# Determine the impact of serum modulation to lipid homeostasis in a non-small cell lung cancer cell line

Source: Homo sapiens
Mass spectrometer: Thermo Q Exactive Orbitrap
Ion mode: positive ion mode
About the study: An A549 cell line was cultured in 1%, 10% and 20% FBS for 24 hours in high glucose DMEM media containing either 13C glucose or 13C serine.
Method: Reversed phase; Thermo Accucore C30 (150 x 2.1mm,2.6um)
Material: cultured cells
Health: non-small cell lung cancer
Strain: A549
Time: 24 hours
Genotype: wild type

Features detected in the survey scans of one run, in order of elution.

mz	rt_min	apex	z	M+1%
848.612	18.28	3.4e5	1	44
592.538	18.28	1.9e5	-	-
776.518	18.28	1.8e5	-	-
630.191	18.28	1.6e5	-	-
852.628	18.28	1.5e5	-	-
888.442	18.28	1.1e5	-	-
906.670	18.28	1.1e5	-	-
768.491	18.29	4.3e5	1	54
966.315	18.29	3.1e5	1	96
594.544	18.29	2.3e5	-	-
723.661	18.29	2.1e5	-	-
266.283	18.29	1.8e5	-	-
330.278	18.29	1.5e5	-	-
844.223	18.29	1.4e5	-	-
777.231	18.29	1.2e5	-	-
719.605	18.30	1.0e6	1	50
612.533	18.30	3.9e5	-	-
703.213	18.30	2.2e5	-	-
887.634	18.30	1.8e5	-	-
834.238	18.30	1.8e5	-	-
706.565	18.30	1.7e5	-	-
343.295	18.30	1.5e5	-	-
590.531	18.30	1.5e5	-	-
477.477	18.30	1.4e5	-	-
790.572	18.31	7.6e5	1	49
609.523	18.31	6.7e5	1	44
731.618	18.31	3.7e5	-	-
733.623	18.31	2.0e5	-	-
907.259	18.31	1.2e5	-	-
775.533	18.31	9.7e5	1	50
757.566	18.31	8.1e5	-	-
940.680	18.31	4.8e5	-	-
861.667	18.31	4.6e5	1	57
587.550	18.31	3.1e5	1	42
762.543	18.31	2.5e5	-	-
858.597	18.31	2.4e5	-	-
761.218	18.31	2.1e5	-	-
969.313	18.31	1.5e5	-	-
850.249	18.31	1.3e5	-	-
417.729	18.31	1.2e5	-	-
